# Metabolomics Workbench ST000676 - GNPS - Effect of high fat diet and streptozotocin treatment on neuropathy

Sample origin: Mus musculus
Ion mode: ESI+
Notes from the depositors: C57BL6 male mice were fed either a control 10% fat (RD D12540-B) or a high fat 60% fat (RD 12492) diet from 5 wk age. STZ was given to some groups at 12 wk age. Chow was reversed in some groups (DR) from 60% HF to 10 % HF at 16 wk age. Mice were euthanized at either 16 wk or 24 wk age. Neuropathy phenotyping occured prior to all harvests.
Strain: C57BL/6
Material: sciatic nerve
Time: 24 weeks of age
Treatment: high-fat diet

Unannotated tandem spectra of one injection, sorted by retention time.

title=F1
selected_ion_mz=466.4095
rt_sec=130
    448.309 999
    466.406 906
    294.306 857
    312.316 601
    292.301 399
    293.302 351
    310.313 236
    311.317 165
    392.287 154
    423.280 126

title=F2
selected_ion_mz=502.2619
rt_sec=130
    502.263 999
    441.206 290
    459.237 54
    379.294 17
    443.255 16
    161.960 16
    88.114 16
    500.702 15
    485.306 13
    485.348 13

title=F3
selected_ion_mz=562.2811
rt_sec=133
    502.259 999
    441.206 848
    503.250 123
    459.222 49
    531.282 32
    161.959 28
    501.164 26
    74.099 21

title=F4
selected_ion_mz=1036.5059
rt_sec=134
    531.273 999
    1036.503 776
    548.298 484
    506.362 76
    397.201 47
    411.184 40
    547.267 39
    119.085 30
    307.116 26
    780.481 21

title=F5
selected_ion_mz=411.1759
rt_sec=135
    310.170 999
    133.064 469
    351.193 261
    370.195 176
    261.112 112
    308.149 96
    351.234 89
    159.082 89
    119.086 84
    243.098 68

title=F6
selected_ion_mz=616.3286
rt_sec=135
    86.072 999
    599.295 577
    531.365 517
    558.358 503
    575.410 242
    556.442 238
    556.250 212
    556.299 212
    133.060 207
    86.094 187

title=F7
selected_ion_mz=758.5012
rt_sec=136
    758.497 999
    502.260 711
    441.207 390
    459.221 18

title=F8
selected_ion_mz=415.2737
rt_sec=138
    295.195 999
    355.217 195
    119.086 136
    355.253 45
    313.206 42

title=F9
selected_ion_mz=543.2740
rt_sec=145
    543.277 999
    329.207 331
    59.062 144
    526.424 133
    330.214 108
    483.188 102
    328.205 75
    133.086 63
    483.165 61
    90.063 57

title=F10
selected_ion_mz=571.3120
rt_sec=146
    571.318 999
    371.215 67
    372.221 61
    59.063 58
    301.144 56
    293.214 52
    554.359 45
    511.141 43
    509.191 30
    511.220 27

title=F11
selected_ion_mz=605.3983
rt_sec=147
    605.396 999
    327.227 113
    301.142 66
    547.354 56
    488.283 31
    561.247 10
    545.219 9
    603.466 6
    546.349 5

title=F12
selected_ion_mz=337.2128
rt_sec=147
    59.063 999
    337.214 651
    279.093 30

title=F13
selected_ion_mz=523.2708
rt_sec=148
    523.273 999
    403.213 165
    59.062 103
    331.150 57
    463.221 56
    463.159 31
    184.072 27
    327.197 17
    419.172 16
    403.239 16

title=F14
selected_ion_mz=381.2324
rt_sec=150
    321.208 999
    102.129 50
    339.231 31
    322.204 24

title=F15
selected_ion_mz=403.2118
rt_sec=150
    403.212 999
    321.213 178
    343.202 59
    385.298 53
    362.238 48
    385.334 44
    385.356 34
    385.224 25
    88.115 22
    59.062 21

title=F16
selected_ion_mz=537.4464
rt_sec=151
    537.443 999
    59.063 93
    479.195 55
    282.051 43
    535.727 22
    281.056 21
    479.224 21
    450.422 13
    481.157 7
    403.209 6

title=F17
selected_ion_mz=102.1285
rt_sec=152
    60.048 999
    102.129 812
    60.084 230
    57.075 22

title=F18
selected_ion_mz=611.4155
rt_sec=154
    611.409 999
    524.366 179
    593.361 39
    553.254 38
    465.244 35
    184.071 17
    59.062 17
    526.303 16
    333.252 13
    551.417 13

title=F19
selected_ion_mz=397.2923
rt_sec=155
    397.292 999
    119.087 117
    263.130 42
    354.352 39
    315.230 24
    256.966 17
    133.064 16
    135.082 16
    70.067 16
    263.151 15

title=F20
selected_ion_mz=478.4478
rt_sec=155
    478.443 999
    88.114 925
    460.313 169
    306.314 156
    167.993 151
    324.320 129
    460.231 64
    418.185 61
    405.132 60
    306.327 39

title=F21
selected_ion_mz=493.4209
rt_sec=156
    493.418 999
    59.064 121
    434.282 54
    433.141 47
    433.166 47
    434.262 39
    313.215 29
    102.127 24
    476.328 21
    86.104 21

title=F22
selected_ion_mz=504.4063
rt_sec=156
    461.264 999
    504.403 688
    443.250 173
    341.304 163
    487.282 30
    469.341 29
    381.293 24

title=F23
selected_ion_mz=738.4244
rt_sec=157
    738.417 999
    637.304 230
    102.129 179
    581.244 94
    525.180 20
    102.091 19
    101.110 8
    659.298 7
    393.094 6

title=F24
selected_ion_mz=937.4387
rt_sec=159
    937.435 999
    659.286 931
    301.141 373

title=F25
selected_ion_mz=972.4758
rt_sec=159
    637.304 999
    654.330 380
    972.477 346
    581.242 112
    638.305 83
    655.329 21

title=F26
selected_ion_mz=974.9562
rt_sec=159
    974.956 999
    637.304 917
    659.284 643
    654.330 249
    638.309 108
    581.242 103
    660.285 41
    639.305 37
    655.334 32
    640.310 30

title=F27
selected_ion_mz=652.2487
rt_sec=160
    635.288 999
    579.217 103
    184.075 70
    523.162 39
    643.290 22
    637.332 22
    548.239 20

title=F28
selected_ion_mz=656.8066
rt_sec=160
    639.311 999
    637.305 549
    583.249 368
    656.806 231
    581.241 182
    640.312 130
    527.185 91
    654.331 89
    582.248 86
    638.314 55

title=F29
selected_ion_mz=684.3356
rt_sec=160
    643.311 999
    639.314 586
    583.249 196
    661.326 170
    582.253 75
    219.176 61
    220.180 37
    554.290 35
    638.325 35
    498.226 27

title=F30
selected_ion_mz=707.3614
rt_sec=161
    707.356 999
    71.062 168
    659.281 65
    637.313 62
    587.414 44
    184.075 39
    587.370 34
    177.148 14
    705.090 13
    690.442 12
